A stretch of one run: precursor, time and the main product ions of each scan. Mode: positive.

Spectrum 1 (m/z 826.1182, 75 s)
           M/Z  rel. int. (%)
=============================
       622.031            100
       188.070             29
       205.097             14
       623.031             10
       146.059              5
       189.070              4
       624.023              4

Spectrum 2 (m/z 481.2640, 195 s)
           M/Z  rel. int. (%)
=============================
       481.262            100
       129.102             11
       136.075              6
       235.072              4

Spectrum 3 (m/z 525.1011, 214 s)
           M/Z  rel. int. (%)
=============================
       277.047            100
       481.113             61
       255.066             39
       525.101             30
       482.116             26
       129.101             13
       256.067             13
       439.105             11
        86.098             10
       329.030              8
       278.052              8
       455.065              8
       295.057              6
       440.099              5
        84.043              5

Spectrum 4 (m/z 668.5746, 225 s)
           M/Z  rel. int. (%)
=============================
       622.029            100
       623.029             18
       203.065             10
       102.056              9
       120.084              8
       233.095              7
       243.082              6
       261.090              6
       602.028              6
       540.012              6
       639.324              5
       116.070              5
       199.075              5
       234.124              5
       332.130              5
       334.143              5
       133.064              5
       203.096              5
       247.137              5
       477.981              5

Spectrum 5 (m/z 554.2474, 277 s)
           M/Z  rel. int. (%)
=============================
       554.246            100
       536.236             10
       537.237              9
       136.075              4

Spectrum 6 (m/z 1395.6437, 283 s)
           M/Z  rel. int. (%)
=============================
       169.049            100
       289.090             73
       439.358             55
       421.347             42
       229.072             41
       109.028             38
       457.365             38
       163.059             27
       440.359             23
       421.131             19
       615.390             18
       458.378             16
       422.351             15
       141.018             12
       145.050             12
       170.051             11
       139.040             10
       230.076             10
       633.401              9
       187.058              9
       441.359              8
       127.039              7
       221.188              7
       271.078              6
       290.093              6
       331.100              6
       553.387              6
       331.261              6
       217.194              5
       219.175              5
       135.115              5
       211.056              5
       203.174              5
       241.070              5
       110.031              5
       616.392              4

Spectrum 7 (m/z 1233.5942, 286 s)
           M/Z  rel. int. (%)
=============================
       289.092            100
       169.051             43
       229.070             41
       127.040             23
       457.367             17
       439.358             13
       290.095             10
       421.349              9
       440.362              8
       230.074              7
       187.057              7
       145.053              7
       103.037              6
       422.352              5
       141.021              5
       441.363              5
       163.060              4

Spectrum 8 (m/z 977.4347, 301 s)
           M/Z  rel. int. (%)
=============================
       977.435            100
       623.391              9
       439.347              8
       359.025              7
       457.361              7
       377.026              6
       641.398              6
       169.052              5
       857.418              5
       109.028              5

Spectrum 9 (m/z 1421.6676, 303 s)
           M/Z  rel. int. (%)
=============================
       169.050            100
       331.102             51
       109.027             19
       271.079             15
       421.351             14
       457.364             14
       439.358             13
       170.052             10
       211.058              8
       332.106              8
       458.367              7
       440.362              6
       110.033              6
       615.388              6
       127.037              5
       163.061              5
       305.086              5

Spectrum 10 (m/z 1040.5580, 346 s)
           M/Z  rel. int. (%)
=============================
       423.361            100
       424.366             35
       145.050             24
       406.355             12
       567.402             12
       405.352             11
       147.065              9
       205.159              9
       581.383              9
       127.038              9
       129.054              8
       425.369              8
       568.417              8
       189.163              8
       141.018              7
       441.372              6
       599.390              5
       203.179              5
       305.085              5
       243.215              5
       177.161              5
       159.030              4
       207.171              4
       549.388              4
       273.060              4
       201.164              4
       193.158              4

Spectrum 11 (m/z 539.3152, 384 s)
           M/Z  rel. int. (%)
=============================
       483.247            100
       104.107             57
       184.073             38
       146.982             22
       484.250             22
       337.275             20
        86.097              7
       502.330              5

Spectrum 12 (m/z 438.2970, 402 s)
           M/Z  rel. int. (%)
=============================
       266.285            100
       284.297             25
       267.288             24
       285.298              8
       364.263              7
       420.283              6
       438.299              6
        84.079              4
       155.008              4

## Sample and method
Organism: Acinonyx jubatus
Mass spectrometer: maXis
Material: Nebraska Special Beef meat diet
Title: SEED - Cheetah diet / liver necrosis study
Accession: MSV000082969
